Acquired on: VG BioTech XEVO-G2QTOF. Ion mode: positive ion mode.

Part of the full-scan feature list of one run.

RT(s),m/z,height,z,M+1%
602,449.115,1.8e2,-,-
602,279.164,1.3e2,-,-
603,223.988,3.4e2,-,-
603,255.230,2.6e2,-,-
603,130.051,2.1e2,-,-
603,110.018,1.9e2,-,-
603,178.989,1.4e2,-,-
603,648.225,2.0e2,-,-
603,353.088,1.4e2,-,-
603,648.209,3.2e2,-,-
603,101.070,2.0e2,-,-
603,279.229,1.5e2,-,-
603,73.531,1.4e2,-,-
604,110.022,2.3e2,-,-
604,142.121,1.4e2,-,-
604,106.084,1.4e2,-,-
604,256.911,1.2e2,-,-
604,114.017,1.2e2,-,-
604,151.031,1.2e2,-,-
605,85.076,2.3e2,-,-
605,281.244,1.5e2,-,-
605,131.533,3.3e2,-,-
605,186.986,2.8e2,-,-
605,284.910,2.4e2,-,-
605,223.989,3.3e2,-,-
605,176.091,1.8e2,-,-
605,141.985,1.6e2,-,-
605,101.072,1.5e2,-,-
606,224.162,1.2e2,-,-
606,156.991,2.1e2,-,-
606,160.097,1.3e2,-,-
606,149.928,1.3e2,-,-
607,255.234,2.1e2,-,-
607,158.962,1.6e2,-,-
607,284.917,1.6e2,-,-
607,90.508,4.5e2,-,-
607,317.118,2.1e2,-,-
607,149.933,1.5e2,-,-
607,165.982,1.2e2,-,-
607,110.019,1.2e2,-,-
608,142.993,1.7e2,-,-
608,449.112,4.0e2,-,-
608,151.037,1.3e2,-,-
608,317.122,2.4e2,-,-
608,91.504,3.6e2,-,-
608,188.957,1.6e2,-,-
608,648.229,1.4e2,-,-
609,111.521,5.9e2,-,-
609,112.519,3.3e2,-,-
609,195.995,1.8e2,-,-
609,255.236,1.5e2,-,-
609,190.962,2.1e2,-,-
609,106.085,1.2e2,-,-
609,283.266,3.5e2,-,-
611,141.985,3.1e2,-,-
611,353.086,2.2e2,-,-
611,188.960,1.9e2,-,-
611,101.070,1.4e2,-,-
611,151.035,1.7e2,-,-
612,163.038,5.0e2,-,-
612,149.022,2.3e2,-,-
612,284.912,2.1e2,-,-
612,449.097,1.5e2,-,-
612,283.261,4.3e2,-,-
612,255.236,1.7e2,-,-
612,140.995,3.0e2,-,-
612,99.512,1.3e2,-,-
612,355.101,2.9e2,-,-
612,141.982,2.8e2,-,-
612,255.230,1.6e2,-,-
612,148.057,1.8e2,-,-
613,182.960,2.2e2,-,-
613,190.956,1.7e2,-,-
613,149.931,1.6e2,-,-
613,114.017,1.2e2,-,-
613,160.982,1.2e2,-,-
613,111.518,3.0e2,-,-
613,163.042,2.7e2,-,-
613,255.226,1.4e2,-,-
613,132.531,2.1e2,-,-
613,195.991,1.5e2,-,-
614,279.232,2.0e2,-,-
614,283.265,4.5e2,-,-
615,112.521,3.0e2,-,-
615,85.075,2.0e2,-,-
615,195.996,1.2e2,-,-
615,148.059,1.9e2,-,-
615,205.194,1.7e2,-,-
615,115.964,1.2e2,-,-
615,297.242,1.5e2,-,-
615,143.958,1.2e2,-,-
615,106.085,1.2e2,-,-
615,90.503,5.7e2,-,-
616,281.246,2.1e2,-,-
616,190.960,1.5e2,-,-
616,160.097,1.4e2,-,-
616,141.980,2.2e2,-,-
616,355.091,1.2e2,-,-
617,171.151,1.7e2,-,-
617,381.076,1.6e2,-,-
617,355.107,1.4e2,-,-
617,251.190,1.2e2,-,-
617,449.106,3.7e2,-,-
617,148.060,2.6e2,-,-
617,284.913,2.2e2,-,-
617,178.995,1.2e2,-,-
617,283.269,4.1e2,-,-
617,284.267,1.2e2,-,-
618,648.225,2.6e2,-,-
618,149.930,1.2e2,-,-
618,160.096,2.0e2,-,-
618,255.232,1.6e2,-,-
618,148.062,2.6e2,-,-
618,268.087,1.6e2,-,-
618,91.503,3.2e2,-,-
618,188.961,2.2e2,-,-
619,147.076,1.8e2,-,-
619,142.121,1.8e2,-,-
619,156.989,1.6e2,-,-
619,130.050,2.9e2,-,-
619,190.961,1.6e2,-,-
619,297.246,1.4e2,-,-
619,141.983,2.4e2,-,-
619,648.216,2.2e2,-,-
619,165.982,1.3e2,-,-
619,112.517,2.8e2,-,-
619,188.956,1.9e2,-,-
619,101.073,1.5e2,-,-
621,94.044,4.7e2,1,14
621,110.019,2.4e2,-,-
621,143.960,1.4e2,-,-
621,99.513,1.2e2,-,-
621,171.147,2.2e2,-,-
622,113.017,4.0e2,-,-
622,149.934,1.6e2,-,-
622,267.268,1.6e2,-,-
622,195.995,1.4e2,-,-
622,182.961,2.4e2,-,-
622,130.047,1.8e2,-,-
622,160.100,1.3e2,-,-
622,284.268,1.3e2,-,-
623,649.217,1.3e2,-,-
623,94.045,2.7e2,-,-
623,85.076,2.2e2,-,-
623,251.141,1.8e2,-,-
623,171.151,1.7e2,-,-
623,142.122,1.6e2,-,-
623,205.196,1.2e2,-,-
624,267.266,2.2e2,-,-
624,112.519,3.7e2,-,-
624,90.510,3.6e2,-,-
624,284.908,2.2e2,-,-
624,171.146,1.2e2,-,-
625,91.506,1.9e2,-,-
625,109.521,1.5e2,-,-
625,163.039,5.4e2,-,-
625,156.989,2.3e2,-,-
625,148.058,2.3e2,-,-
625,113.020,2.1e2,-,-
625,297.239,1.7e2,-,-
625,355.102,2.2e2,-,-
625,188.953,1.4e2,-,-
625,140.996,2.4e2,-,-
625,130.046,2.4e2,-,-
625,190.958,1.4e2,-,-
626,149.022,1.5e2,-,-
626,284.263,1.5e2,-,-
626,256.914,1.4e2,-,-
626,141.983,3.1e2,-,-
626,132.529,1.7e2,-,-
626,267.272,1.6e2,-,-
626,91.502,3.0e2,-,-
626,110.020,2.0e2,-,-
626,255.230,2.7e2,-,-
626,99.512,1.6e2,-,-
626,353.084,1.2e2,-,-
627,113.018,3.6e2,-,-
627,94.043,1.4e2,-,-
627,188.958,1.8e2,-,-
627,279.228,1.7e2,-,-
627,648.222,1.6e2,-,-
627,102.128,1.6e2,-,-
627,190.954,1.5e2,-,-
627,171.151,1.6e2,-,-
627,284.269,1.2e2,-,-
627,147.927,1.2e2,-,-
628,140.997,2.6e2,-,-
628,130.053,2.5e2,-,-
628,158.986,1.4e2,-,-
628,173.133,4.1e2,-,-
628,284.904,1.9e2,-,-
629,148.058,2.1e2,-,-
629,355.096,1.6e2,-,-
629,223.987,4.1e2,-,-
629,130.050,3.0e2,-,-
629,126.971,1.3e2,-,-
629,301.210,2.0e2,-,-
629,267.271,1.7e2,-,-
629,160.984,1.2e2,-,-
630,139.987,5.7e2,-,-
630,188.956,1.8e2,-,-
630,106.084,1.5e2,-,-
630,148.061,1.4e2,-,-
630,149.027,1.2e2,-,-
630,90.509,4.8e2,-,-
630,85.077,1.9e2,-,-
630,223.992,3.1e2,-,-
632,156.989,2.1e2,-,-
632,114.015,1.8e2,-,-
632,132.531,1.4e2,-,-
632,182.960,2.5e2,-,-
633,140.995,3.4e2,-,-
633,131.533,2.6e2,-,-
633,255.235,2.4e2,-,-
633,91.506,2.2e2,-,-
633,149.927,1.3e2,-,-
633,284.906,1.9e2,-,-
633,143.958,1.8e2,-,-
633,267.265,2.0e2,-,-
634,149.023,2.0e2,-,-
634,164.044,1.6e2,-,-
634,171.150,1.5e2,-,-
634,284.271,1.6e2,-,-
634,153.126,1.4e2,-,-
634,355.096,2.9e2,-,-
634,188.959,1.8e2,-,-
634,449.098,2.9e2,-,-
634,149.930,1.5e2,-,-
634,109.522,1.2e2,-,-
635,111.116,1.3e2,-,-
635,147.929,2.0e2,-,-
635,132.528,1.6e2,-,-
635,265.251,1.2e2,-,-
635,286.902,1.2e2,-,-
635,284.262,1.2e2,-,-
636,355.110,1.2e2,-,-
636,223.988,2.9e2,-,-
636,224.989,1.4e2,-,-
636,163.039,4.3e2,-,-
636,223.984,3.1e2,-,-
636,267.268,2.9e2,-,-
636,111.119,1.2e2,-,-
636,85.075,2.4e2,-,-
637,284.910,3.6e2,-,-
637,286.913,1.2e2,-,-
637,195.989,2.0e2,-,-
637,106.085,1.5e2,-,-
637,140.998,1.7e2,-,-
637,163.034,3.1e2,-,-
637,132.531,1.5e2,-,-
637,171.146,1.4e2,-,-
638,223.991,3.2e2,-,-
638,182.962,2.0e2,-,-
638,101.070,2.7e2,-,-
638,190.952,1.3e2,-,-
638,141.982,2.4e2,-,-
638,142.987,1.2e2,-,-
638,255.235,1.2e2,-,-
639,182.956,2.2e2,-,-
639,223.988,3.6e2,-,-
639,156.991,2.1e2,-,-
639,178.988,1.6e2,-,-
639,256.916,1.4e2,-,-
640,85.077,1.6e2,-,-
640,102.034,1.2e2,-,-
642,256.913,1.8e2,-,-
642,99.509,1.4e2,-,-
642,648.202,1.3e2,-,-
643,91.505,2.6e2,-,-
643,190.959,2.5e2,-,-
643,114.017,1.3e2,-,-
643,99.512,1.3e2,-,-
643,188.957,2.7e2,-,-
643,267.266,2.6e2,-,-
643,224.164,1.4e2,-,-
644,186.981,4.4e2,-,-
644,223.988,2.8e2,-,-
644,113.016,4.3e2,-,-
644,112.519,3.5e2,-,-
644,130.050,1.7e2,-,-
644,190.956,2.1e2,-,-
644,156.990,2.0e2,-,-
644,449.101,1.6e2,-,-
644,142.988,1.3e2,-,-
645,284.910,3.3e2,-,-
645,267.270,3.0e2,-,-
645,91.502,3.1e2,-,-
645,140.993,2.8e2,-,-
645,171.149,1.7e2,-,-
645,190.960,1.4e2,-,-
645,285.908,1.3e2,-,-
645,284.266,1.2e2,-,-
645,131.532,3.3e2,-,-
645,354.409,2.5e2,-,-
646,141.983,2.7e2,-,-
646,114.014,1.6e2,-,-
646,142.122,1.4e2,-,-
646,109.521,1.3e2,-,-
646,132.530,1.8e2,-,-
646,256.915,1.3e2,-,-
646,190.955,2.1e2,-,-
646,160.979,1.8e2,-,-
646,286.903,1.2e2,-,-
647,268.272,1.2e2,-,-
647,240.158,1.2e2,-,-
647,354.403,2.2e2,-,-
647,85.074,1.7e2,-,-
647,101.072,2.0e2,-,-
648,90.508,2.5e2,-,-
648,451.369,1.6e2,-,-
648,524.365,1.2e2,-,-
649,381.074,1.4e2,-,-
649,607.258,1.4e2,-,-
649,255.227,2.7e2,-,-
649,452.399,1.2e2,-,-
650,524.376,1.3e2,-,-
651,524.357,1.3e2,-,-
652,163.036,3.3e2,-,-
652,213.222,2.6e2,-,-
652,758.569,2.1e2,-,-
652,357.238,1.2e2,-,-
653,449.108,4.5e2,-,-
653,223.987,3.6e2,-,-
653,265.248,2.5e2,-,-
653,279.096,1.8e2,-,-
653,422.390,1.7e2,-,-
653,504.332,1.5e2,-,-
653,553.423,1.4e2,-,-
653,407.336,1.3e2,-,-
653,185.116,1.3e2,-,-
653,401.267,1.2e2,-,-
653,163.039,2.7e2,-,-
653,241.218,2.5e2,-,-
653,173.132,2.2e2,-,-
653,279.092,1.9e2,-,-
653,263.233,1.7e2,-,-
653,271.233,1.2e2,-,-
653,153.128,5.2e2,-,-
653,445.122,2.4e2,-,-
653,422.372,2.4e2,-,-
653,811.517,2.1e2,-,-
653,104.107,1.7e2,-,-
653,209.152,1.7e2,-,-
653,151.149,1.4e2,-,-
653,299.248,1.3e2,-,-
653,175.149,1.2e2,-,-
654,465.383,6.0e2,1,22
654,282.277,4.3e2,-,-
654,265.252,3.5e2,-,-
654,509.408,2.7e2,-,-
654,109.101,2.3e2,-,-
654,223.065,1.9e2,-,-
654,584.614,1.8e2,-,-
654,239.234,1.6e2,-,-
654,275.257,1.2e2,-,-
654,465.376,3.9e2,1,34
654,240.161,3.2e2,-,-
654,227.197,2.6e2,-,-
654,285.271,2.4e2,-,-
654,526.418,2.2e2,-,-
654,182.962,1.8e2,-,-
654,591.375,1.8e2,-,-
654,614.470,1.6e2,-,-
654,415.244,1.5e2,-,-
654,95.085,1.2e2,-,-
654,249.148,1.2e2,-,-
655,255.232,5.4e2,-,-
655,279.230,4.6e2,-,-
655,635.430,2.5e2,-,-
655,658.503,2.5e2,-,-
655,510.440,2.2e2,-,-
655,723.463,2.0e2,-,-
655,111.116,2.0e2,-,-
655,378.360,2.0e2,-,-
655,280.265,1.6e2,-,-
655,599.629,5.9e2,1,23
655,438.381,4.7e2,-,-
655,411.218,3.1e2,-,-
655,373.265,3.1e2,-,-
655,435.284,2.8e2,-,-
655,636.420,1.8e2,-,-
655,509.190,1.6e2,-,-
656,615.395,5.8e2,-,-
656,415.284,5.1e2,-,-
656,635.409,4.3e2,-,-
656,618.415,4.2e2,-,-
656,422.382,2.9e2,-,-
656,298.244,2.7e2,-,-
656,235.136,2.6e2,-,-
656,634.423,2.6e2,-,-
656,289.175,2.6e2,-,-
656,417.280,2.0e2,-,-
656,615.489,1.8e2,-,-
656,649.418,1.7e2,-,-
656,228.201,1.5e2,-,-
656,702.551,1.5e2,-,-
656,768.494,1.3e2,-,-
656,504.351,1.2e2,-,-
657,383.254,6.0e2,-,-
657,459.305,5.7e2,-,-
